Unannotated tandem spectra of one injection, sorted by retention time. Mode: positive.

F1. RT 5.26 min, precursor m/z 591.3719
(184.9315, 364), (202.0962, 306), (213.1129, 397), (282.1112, 306), (306.8610, 331)
(311.2381, 314), (313.2181, 421), (313.2498, 314), (329.9126, 405), (351.9371, 281)
(353.0769, 306), (383.3175, 331), (426.1993, 364), (441.4457, 438), (441.9435, 455)
(443.1326, 281), (453.9698, 281), (457.9690, 355), (487.3196, 289), (530.8926, 281)
(588.4250, 298), (591.3699, 1000)

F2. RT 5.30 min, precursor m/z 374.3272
(58.9537, 89), (95.0864, 102), (97.8800, 112), (137.1397, 89), (144.0586, 93)
(144.0825, 91), (155.0659, 91), (159.0291, 85), (162.0578, 99), (167.0027, 82)
(191.1073, 110), (222.9840, 80), (225.0095, 89), (255.0278, 87), (255.2308, 1000)
(289.0799, 99), (307.1047, 102), (326.1345, 110), (343.1469, 95), (344.1763, 93)
(371.2289, 102), (374.3261, 163)

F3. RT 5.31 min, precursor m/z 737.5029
(158.9614, 112), (226.9423, 96), (231.0776, 119), (287.1523, 112), (305.9722, 115)
(317.0582, 173), (339.8404, 109), (393.0535, 128), (403.8475, 160), (442.1270, 125)
(445.1369, 176), (469.3982, 125), (546.3516, 131), (590.0766, 109), (612.0629, 106)
(625.1461, 135), (626.8392, 106), (661.4326, 109), (689.2004, 122), (734.2479, 106)
(735.0948, 109), (737.5134, 1000)

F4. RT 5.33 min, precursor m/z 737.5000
(48.0453, 68), (244.9831, 61), (323.1830, 50), (329.0089, 61), (359.8023, 49)
(370.1787, 82), (403.8394, 49), (409.8692, 54), (410.0545, 47), (435.7845, 55)
(447.8620, 50), (472.8627, 50), (518.7997, 49), (545.3517, 58), (548.1533, 47)
(585.9933, 77), (591.6632, 52), (606.8005, 52), (620.3629, 60), (673.2010, 57)
(735.2349, 49), (737.4966, 1000)

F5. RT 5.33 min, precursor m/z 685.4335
(272.1219, 526), (286.1837, 596), (292.8652, 702), (295.2030, 720), (349.1938, 720)
(367.2475, 596), (369.9950, 614), (413.2730, 544), (415.0309, 702), (435.8593, 614)
(436.7947, 667), (439.8114, 649), (446.2250, 649), (447.1799, 824), (458.1258, 877)
(462.2716, 772), (466.1954, 702), (497.0016, 790), (531.1714, 702), (537.1652, 702)
(549.9955, 509), (597.9638, 1000)

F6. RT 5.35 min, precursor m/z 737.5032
(187.0488, 34), (268.0922, 38), (317.0760, 51), (322.8684, 46), (344.1432, 45)
(349.8751, 37), (368.1408, 43), (400.8455, 35), (401.3956, 36), (405.8901, 52)
(437.1934, 49), (469.3424, 53), (503.2244, 52), (521.9419, 40), (526.3983, 37)
(546.2867, 43), (579.6321, 58), (583.8710, 42), (618.0060, 43), (638.2623, 39)
(710.6254, 39), (737.4958, 1000)

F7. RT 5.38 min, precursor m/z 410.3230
(129.9869, 352), (159.9794, 184), (161.1293, 212), (202.0818, 201), (226.1455, 224)
(249.1628, 240), (251.1492, 229), (257.1108, 207), (287.2758, 201), (297.8834, 341)
(309.1591, 207), (323.8276, 45), (331.2223, 134), (333.1920, 246), (341.2142, 212)
(387.7213, 140), (408.3076, 151), (410.3219, 1000)

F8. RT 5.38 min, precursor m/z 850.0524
(149.0533, 162), (175.1187, 178), (183.9558, 158), (366.9503, 154), (425.8826, 170)
(429.9751, 174), (431.9666, 166), (437.1944, 1000), (438.1900, 162), (443.1447, 158)
(463.0725, 166), (499.8458, 174), (500.0938, 174), (516.2826, 162), (523.9718, 154)
(536.8474, 197), (543.9570, 154), (558.7684, 166), (626.3562, 182), (807.5755, 174)
(807.9985, 529), (808.9924, 162)

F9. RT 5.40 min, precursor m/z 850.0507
(158.9640, 197), (161.0991, 193), (185.1131, 202), (261.1155, 180), (300.9831, 189)
(359.9536, 189), (371.1217, 180), (376.6790, 237), (392.3398, 202), (437.1930, 754)
(439.2027, 215), (460.8610, 180), (501.0347, 202), (539.4192, 193), (543.9634, 175)
(562.1091, 189), (568.4169, 202), (613.9358, 184), (676.0190, 167), (807.9995, 1000)
(808.9980, 180), (847.5602, 167)

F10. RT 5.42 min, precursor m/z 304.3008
(58.9660, 283), (91.0558, 500), (92.0600, 259), (131.9274, 253), (161.8527, 217)
(172.1055, 331), (201.8527, 102), (202.9259, 343), (212.2375, 1000), (213.2403, 199)
(233.1305, 199), (260.9740, 217), (294.0929, 169), (302.2793, 301), (304.3039, 855)

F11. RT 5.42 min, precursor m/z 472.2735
(109.1031, 329), (120.0560, 1000), (121.0632, 234), (122.0535, 424), (123.0785, 329)
(123.1183, 234), (136.0720, 386), (146.0699, 234), (148.0684, 240), (159.1171, 260)
(164.9413, 342), (169.0771, 253), (207.1265, 279), (227.1493, 253), (265.0798, 253)
(288.8770, 285), (292.1949, 316), (307.0142, 272), (307.0839, 279), (342.2739, 323)
(369.1803, 279), (469.3295, 304)

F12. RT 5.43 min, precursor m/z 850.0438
(190.1099, 141), (216.9096, 156), (246.9341, 186), (261.8203, 167), (288.9176, 145)
(343.6524, 129), (372.9990, 141), (411.9625, 160), (428.9440, 141), (434.2862, 133)
(437.1905, 278), (472.1969, 182), (518.8228, 160), (540.2742, 243), (563.9982, 240)
(598.7481, 133), (604.7582, 209), (635.9565, 129), (675.9836, 148), (752.2134, 152)
(807.9925, 1000), (809.0038, 190)

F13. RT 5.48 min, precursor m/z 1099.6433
(130.0663, 231), (271.1282, 208), (368.2172, 283), (433.2997, 231), (437.1931, 1000)
(438.1866, 225), (438.2563, 208), (463.1754, 220), (467.5547, 243), (478.2886, 272)
(495.8757, 283), (502.9120, 324), (621.1171, 243), (653.8383, 249), (681.4426, 225)
(767.1398, 197), (787.8451, 243), (796.7639, 220), (820.3632, 249), (822.7249, 202)
(848.3135, 237), (969.3031, 197)

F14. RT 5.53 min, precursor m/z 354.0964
(59.0700, 519), (104.0469, 452), (108.9930, 442), (121.0709, 442), (131.0716, 452)
(131.8566, 471), (134.0667, 586), (140.0876, 490), (158.0595, 442), (158.9716, 981)
(161.0753, 567), (168.8858, 596), (169.0832, 558), (172.1135, 500), (175.0964, 461)
(178.0837, 490), (203.0972, 471), (204.0986, 519), (232.8512, 461), (280.9324, 519)
(283.0882, 500), (336.1379, 1000)

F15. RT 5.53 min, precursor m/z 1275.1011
(107.9669, 346), (132.9972, 307), (273.1937, 373), (282.8136, 288), (283.1317, 503)
(298.0140, 399), (339.0744, 281), (339.3567, 314), (354.0957, 1000), (355.1073, 346)
(356.1017, 673), (357.1273, 294), (373.1145, 320), (592.8169, 268), (680.9703, 268)
(682.9871, 301), (703.4022, 346), (727.1793, 288), (774.2181, 294), (943.9943, 830)
(945.0262, 314), (1053.6049, 274)

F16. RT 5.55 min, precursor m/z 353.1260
(104.0511, 395), (118.0667, 241), (119.0738, 445), (120.0806, 229), (121.0533, 359)
(130.0661, 254), (131.0695, 352), (132.0804, 206), (136.0752, 203), (144.0816, 204)
(158.9766, 1000), (160.0771, 189), (160.9752, 664), (169.0801, 615), (174.0921, 543)
(175.0964, 300), (187.0618, 432), (188.0698, 279), (189.0786, 673), (203.0933, 812)
(205.1084, 522), (256.0050, 368)

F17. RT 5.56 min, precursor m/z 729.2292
(153.9033, 147), (158.0844, 154), (189.0959, 122), (209.0270, 115), (240.7279, 138)
(243.1301, 112), (250.9095, 119), (277.0957, 141), (278.1170, 138), (285.9819, 131)
(326.0879, 192), (341.2252, 135), (342.3364, 131), (346.1903, 154), (404.0277, 131)
(415.1985, 362), (603.9460, 131), (686.4055, 163), (686.4446, 122), (695.4745, 147)
(727.2272, 1000), (729.2209, 539)

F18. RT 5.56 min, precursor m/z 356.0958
(117.0727, 425), (118.0624, 389), (132.0810, 337), (144.0812, 572), (146.0991, 474)
(148.0746, 572), (160.0800, 302), (160.9749, 835), (162.0954, 288), (162.9731, 533)
(169.0792, 923), (174.0658, 351), (174.0908, 618), (175.0954, 968), (188.0712, 309)
(189.0749, 505), (190.0844, 302), (203.0942, 1000), (204.0964, 284), (215.0944, 312)
(256.0088, 347), (258.0038, 474)

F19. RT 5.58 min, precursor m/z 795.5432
(158.9061, 112), (177.0412, 95), (226.9521, 93), (318.8289, 100), (370.8031, 112)
(383.9171, 100), (388.0972, 103), (407.2148, 110), (408.2268, 100), (409.2126, 108)
(413.2708, 235), (414.2754, 178), (455.1953, 100), (483.0443, 90), (578.1136, 105)
(591.7309, 117), (609.6620, 100), (620.3529, 117), (663.0303, 132), (685.3286, 90)
(721.4788, 90), (795.5415, 1000)

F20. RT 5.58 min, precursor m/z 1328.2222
(290.2043, 388), (347.1837, 336), (355.1099, 319), (408.2185, 638), (413.2648, 440)
(469.1954, 319), (516.3047, 319), (518.1742, 354), (774.6600, 336), (903.5649, 414)
(932.8260, 336), (943.9912, 1000), (944.0659, 336), (944.8826, 379), (944.9603, 561)
(945.0092, 440), (947.0618, 371), (989.4202, 362), (1002.0563, 379), (1093.2482, 396)
(1115.8037, 310), (1265.9958, 379)

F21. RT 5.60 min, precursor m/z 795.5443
(136.1091, 141), (156.9452, 114), (274.0591, 132), (371.0217, 114), (377.0032, 141)
(381.1456, 111), (392.9429, 111), (413.2649, 111), (437.1983, 141), (438.8520, 111)
(448.5236, 108), (468.7774, 98), (492.8882, 111), (518.0203, 102), (536.3952, 120)
(549.0997, 135), (551.1584, 148), (567.3018, 111), (595.6543, 102), (750.3853, 135)
(790.3044, 105), (795.5471, 1000)

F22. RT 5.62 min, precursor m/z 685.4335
(121.9924, 187), (133.0683, 192), (288.9202, 177), (294.1680, 227), (309.1031, 207)
(309.9856, 298), (315.2606, 172), (329.8762, 242), (339.1145, 187), (349.9570, 182)
(377.1967, 217), (412.3594, 172), (433.4819, 167), (440.7682, 177), (443.1364, 247)
(449.9413, 202), (516.2916, 252), (578.1141, 172), (614.1428, 207), (620.0808, 172)
(666.8956, 182), (685.4247, 1000)

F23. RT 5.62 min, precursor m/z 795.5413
(168.1390, 348), (206.0794, 270), (216.8744, 496), (222.0904, 426), (311.1184, 287)
(311.1500, 330), (319.9426, 313), (363.0642, 322), (417.0529, 443), (455.0853, 374)
(456.3090, 374), (463.8909, 261), (508.9286, 374), (624.2112, 391), (634.9481, 469)
(643.1188, 374), (649.0834, 322), (678.2822, 322), (685.4022, 365), (692.7897, 296)
(719.3052, 287), (795.5320, 1000)

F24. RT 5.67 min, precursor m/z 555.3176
(123.1183, 97), (177.0315, 374), (195.0316, 103), (206.0367, 135), (233.0927, 315)
(233.1853, 103), (286.9724, 124), (287.1984, 103), (289.1521, 1000), (289.1986, 115)
(290.1632, 276), (308.8759, 118), (311.1888, 100), (313.8770, 112), (329.9848, 132)
(338.2612, 138), (339.2796, 103), (341.2291, 112), (411.8748, 124), (467.4301, 100)
(502.2786, 179), (512.9012, 103)

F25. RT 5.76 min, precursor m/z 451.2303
(72.1051, 198), (109.1031, 152), (115.0444, 141), (140.1418, 141), (147.0796, 186)
(147.1279, 167), (160.9905, 167), (164.0198, 160), (171.0575, 156), (214.9209, 171)
(216.9888, 141), (233.1883, 137), (247.0061, 160), (311.1958, 198), (352.9458, 148)
(359.1687, 152), (359.2555, 175), (362.2229, 182), (372.7992, 141), (376.2272, 213)
(405.9584, 167), (451.2300, 1000)

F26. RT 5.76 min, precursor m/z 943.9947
(267.9847, 681), (273.1047, 745), (309.9751, 915), (420.0376, 681), (423.2744, 787)
(425.2463, 681), (426.8773, 957), (444.7636, 574), (480.9781, 1000), (517.7355, 766)
(522.7927, 851), (523.0794, 596), (526.8278, 787), (530.8189, 872), (591.5235, 787)
(670.8541, 830), (685.4292, 830), (697.1186, 957), (722.7953, 745), (723.0094, 702)
(751.6569, 681), (855.2261, 702)

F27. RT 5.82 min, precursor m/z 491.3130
(99.0452, 406), (101.9462, 414), (114.0878, 487), (135.1288, 640), (140.1465, 459)
(147.1109, 396), (176.7899, 360), (188.9181, 342), (235.1629, 541), (257.0119, 387)
(257.1543, 1000), (258.1505, 622), (272.1549, 378), (275.1618, 396), (281.1524, 406)
(310.1013, 522), (355.1365, 406), (372.2344, 396), (380.2346, 712), (383.1432, 487)
(420.1722, 360), (437.2319, 406)

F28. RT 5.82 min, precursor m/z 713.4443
(124.0808, 188), (214.1222, 199), (226.9544, 159), (229.1093, 149), (245.2887, 167)
(247.8639, 203), (256.2116, 145), (268.0531, 145), (287.1375, 145), (303.8975, 203)
(307.2165, 159), (376.1653, 156), (441.0984, 170), (451.4751, 188), (465.1625, 149)
(467.4128, 170), (477.3098, 152), (480.4980, 225), (575.0651, 149), (601.0393, 174)
(642.7606, 181), (713.4449, 1000)

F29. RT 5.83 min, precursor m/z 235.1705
(94.0200, 150), (105.0766, 176), (107.0499, 292), (119.0851, 156), (120.0898, 173)
(121.1058, 179), (127.0491, 163), (129.0771, 286), (131.0828, 209), (135.0537, 156)
(144.0999, 189), (149.0950, 176), (150.0999, 163), (152.9541, 176), (163.0760, 392)
(177.0877, 176), (177.1207, 279), (179.1080, 1000), (186.9398, 153), (219.1293, 243)
(224.0611, 159), (235.1728, 528)

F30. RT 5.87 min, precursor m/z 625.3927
(52.0288, 250), (160.9221, 244), (182.9718, 353), (195.0099, 622), (221.0267, 244)
(249.0276, 282), (249.8889, 308), (307.1395, 289), (314.9742, 295), (331.1605, 263)
(333.2464, 289), (339.1729, 250), (339.2976, 244), (357.1419, 244), (376.2076, 276)
(405.2846, 289), (435.2570, 333), (533.2653, 256), (589.3563, 276), (621.4343, 353)
(622.4236, 308), (625.3920, 1000)

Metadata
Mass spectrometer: maXis
Extract: methanol
Run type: standard
Dose: 10 µM
Project: NIH Pharmacologically Active Library
